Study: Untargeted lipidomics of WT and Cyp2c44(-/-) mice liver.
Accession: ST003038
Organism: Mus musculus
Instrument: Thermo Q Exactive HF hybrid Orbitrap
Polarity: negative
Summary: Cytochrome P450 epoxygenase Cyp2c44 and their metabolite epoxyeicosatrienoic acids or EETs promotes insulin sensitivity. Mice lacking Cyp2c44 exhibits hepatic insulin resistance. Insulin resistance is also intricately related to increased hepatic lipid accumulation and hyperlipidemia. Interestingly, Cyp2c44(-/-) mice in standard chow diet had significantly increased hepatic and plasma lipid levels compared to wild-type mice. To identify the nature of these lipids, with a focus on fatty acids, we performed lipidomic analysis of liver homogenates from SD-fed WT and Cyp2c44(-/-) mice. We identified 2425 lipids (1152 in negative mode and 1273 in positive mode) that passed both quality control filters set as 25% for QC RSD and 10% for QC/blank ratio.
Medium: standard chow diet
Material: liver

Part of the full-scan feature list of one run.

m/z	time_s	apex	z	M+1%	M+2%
641.4201	458	6.6e5	-	-	-
836.5078	458	2.8e5	1	56	-
839.5277	458	2.6e5	-	-	-
933.5331	458	1.4e5	-	-	-
767.4869	459	1.2e6	1	49	-
588.4307	459	1.0e6	1	29	-
850.5242	459	7.8e5	1	49	27
754.5036	459	7.2e5	-	-	-
570.4200	459	6.0e5	-	-	-
539.5051	459	5.7e5	1	38	-
871.5369	459	5.4e5	-	-	-
576.4302	459	3.8e5	-	-	-
558.4198	459	3.6e5	-	-	-
728.4887	459	3.4e5	-	-	-
591.4982	459	3.4e5	-	-	-
600.4307	459	3.2e5	-	-	-
830.5573	459	2.4e5	-	-	-
649.4677	459	2.2e5	-	-	-
584.4363	459	1.9e5	-	-	-
679.4439	459	1.3e5	-	-	-
649.4325	460	1.1e6	-	-	-
782.4761	460	1.1e6	1	54	-
715.4278	460	9.5e5	-	-	-
549.4896	460	9.3e5	1	41	-
804.4824	460	9.0e5	-	-	-
355.2860	460	8.7e5	-	-	-
245.1032	460	8.2e5	-	-	-
273.0982	460	8.1e5	-	-	-
369.3015	460	7.2e5	-	-	-
663.4118	460	6.4e5	1	42	-
567.4995	460	6.1e5	1	39	-
265.1482	460	5.9e5	-	-	-
231.0875	460	5.3e5	-	-	-
649.5413	460	5.1e5	1	50	-
651.4834	460	4.9e5	1	38	-
287.1141	460	4.9e5	-	-	-
667.4785	460	4.8e5	-	-	-
677.5723	460	4.7e5	1	47	-
693.4948	460	4.4e5	1	47	-
345.1562	460	4.3e5	-	-	-
331.1406	460	4.2e5	-	-	-
693.5676	460	4.1e5	1	45	-
329.1612	460	4.0e5	-	-	-
419.1933	460	4.0e5	-	-	-
315.1458	460	3.8e5	-	-	-
403.1979	460	3.7e5	-	-	-
607.5669	460	3.7e5	1	43	-
619.5311	460	3.7e5	-	-	-
375.1667	460	3.7e5	-	-	-
723.5783	460	3.4e5	1	49	-
409.3695	460	3.4e5	-	-	-
301.1300	460	3.3e5	-	-	-
580.5028	460	3.3e5	-	-	-
551.5054	460	3.2e5	-	-	-
317.1611	460	3.2e5	-	-	-
663.5571	460	3.1e5	-	-	-
299.1143	460	3.0e5	-	-	-
695.5823	460	3.0e5	-	-	-
359.1719	460	3.0e5	-	-	-
387.2032	460	3.0e5	-	-	-
343.1405	460	3.0e5	-	-	-
789.5288	460	2.9e5	-	-	-
361.1514	460	2.9e5	-	-	-
826.4881	460	2.8e5	-	-	-
695.5101	460	2.7e5	-	-	-
389.1827	460	2.7e5	-	-	-
735.6152	460	2.6e5	-	-	-
275.1138	460	2.6e5	-	-	-
373.1511	460	2.6e5	-	-	-
453.3956	460	2.6e5	-	-	-
357.1562	460	2.6e5	-	-	-
303.1093	460	2.6e5	-	-	-
675.5570	460	2.5e5	-	-	-
709.5985	460	2.5e5	1	50	-
751.6097	460	2.4e5	-	-	-
417.1776	460	2.4e5	-	-	-
411.3485	460	2.4e5	-	-	-
439.3797	460	2.3e5	-	-	-
343.1767	460	2.3e5	-	-	-
537.4540	460	2.3e5	-	-	-
808.5143	460	2.3e5	-	-	-
633.5461	460	2.3e5	-	-	-
639.5558	460	2.2e5	-	-	-
313.1664	460	2.2e5	-	-	-
259.0824	460	2.2e5	-	-	-
525.4539	460	2.2e5	-	-	-
299.1870	460	2.2e5	-	-	-
315.1093	460	2.2e5	-	-	-
611.5251	460	2.1e5	-	-	-
285.0984	460	2.1e5	-	-	-
934.5414	460	2.1e5	-	-	-
301.0935	460	2.1e5	-	-	-
371.1717	460	2.1e5	-	-	-
347.1718	460	2.1e5	-	-	-
681.5666	460	2.0e5	-	-	-
763.6099	460	2.0e5	-	-	-
401.1823	460	2.0e5	-	-	-
327.1457	460	2.0e5	-	-	-
749.6305	460	2.0e5	-	-	-
705.5672	460	2.0e5	-	-	-
733.5996	460	2.0e5	-	-	-
749.5935	460	1.9e5	-	-	-
257.1397	460	1.9e5	-	-	-
261.0980	460	1.9e5	-	-	-
347.1354	460	1.9e5	-	-	-
765.6235	460	1.9e5	-	-	-
781.6197	460	1.9e5	-	-	-
459.2239	460	1.9e5	-	-	-
247.0824	460	1.9e5	-	-	-
289.0935	460	1.9e5	-	-	-
359.1357	460	1.9e5	-	-	-
395.3535	460	1.8e5	-	-	-
385.1869	460	1.8e5	-	-	-
391.1987	460	1.8e5	-	-	-
677.4646	460	1.8e5	-	-	-
735.5779	460	1.8e5	-	-	-
269.1033	460	1.8e5	-	-	-
403.1616	460	1.7e5	-	-	-
841.5425	460	1.7e5	-	-	-
661.5774	460	1.7e5	-	-	-
725.5926	460	1.7e5	-	-	-
680.5909	460	1.6e5	-	-	-
779.6023	460	1.6e5	-	-	-
832.5280	460	1.5e5	-	-	-
229.0719	460	1.4e5	-	-	-
793.6566	460	1.4e5	-	-	-
663.4482	460	1.4e5	-	-	-
315.1819	460	1.3e5	-	-	-
651.5564	461	8.2e5	1	44	26
910.5835	461	7.8e5	1	47	28
729.4441	461	7.6e5	1	70	-
607.5309	461	4.6e5	-	-	-
738.5091	461	4.6e5	-	-	-
665.5723	461	4.3e5	1	52	-
619.4217	461	3.8e5	-	-	-
691.5883	461	2.7e5	-	-	-
681.4582	461	2.6e5	-	-	-
669.4948	461	2.1e5	-	-	-
721.5989	461	2.1e5	-	-	-
753.6249	461	2.1e5	-	-	-
637.5766	461	2.1e5	-	-	-
591.5361	461	2.0e5	-	-	-
507.4419	461	2.0e5	-	-	-
387.1669	461	1.9e5	-	-	-
561.4883	461	1.8e5	-	-	-
767.6039	461	1.7e5	-	-	-
417.2139	461	1.6e5	-	-	-
469.3904	461	1.6e5	-	-	-
555.4424	461	1.5e5	-	-	-
625.5397	461	1.4e5	-	-	-
203.0564	461	1.3e5	-	-	-
891.5830	462	7.5e5	-	-	-
950.6355	462	7.3e5	-	-	-
635.4516	462	5.7e5	-	-	-
791.4871	462	4.6e5	1	80	-
707.5831	462	3.8e5	1	53	-
873.5130	462	3.6e5	-	-	-
713.4487	462	2.9e5	-	-	-
614.4452	462	2.7e5	-	-	-
632.4560	462	2.7e5	-	-	-
300.9632	462	2.6e5	-	-	-
801.5499	462	2.5e5	-	-	-
255.0877	462	2.3e5	-	-	-
515.4240	462	2.3e5	-	-	-
949.5302	462	2.0e5	-	-	-
473.2828	462	2.0e5	-	-	-
245.0667	462	1.9e5	-	-	-
934.6389	462	1.8e5	-	-	-
737.6301	462	1.7e5	-	-	-
719.5832	462	1.6e5	-	-	-
319.1405	462	1.5e5	-	-	-
232.9318	462	1.3e5	-	-	-
861.5158	463	5.6e5	1	47	-
876.4806	463	3.2e5	-	-	-
831.5181	463	2.2e5	-	-	-
887.5330	464	1.1e6	1	55	-
697.4171	464	5.3e5	-	-	-
880.5128	464	4.9e5	-	-	-
725.4491	464	4.2e5	-	-	-
623.5610	464	3.1e5	-	-	-
629.4920	464	3.0e5	-	-	-
742.5053	464	2.7e5	-	-	-
920.5519	464	1.7e5	-	-	-
599.4816	464	1.4e5	-	-	-
834.5310	464	1.1e5	-	-	-
225.1134	464	8.6e4	-	-	-
655.3994	466	3.1e5	-	-	-
639.4037	466	3.0e5	-	-	-
709.4536	466	2.8e5	1	46	-
763.5115	466	2.4e5	-	-	-
717.5199	466	1.5e5	-	-	-
243.1603	466	9.0e4	-	-	-
668.5537	466	8.9e4	-	-	-
754.5040	467	8.9e5	1	45	-
623.4088	467	8.6e5	-	-	-
474.3627	467	7.4e5	-	-	-
788.4879	467	3.4e5	-	-	-
671.3941	467	2.2e5	-	-	-
648.4884	467	1.6e5	-	-	-
777.5032	468	4.5e5	-	-	-
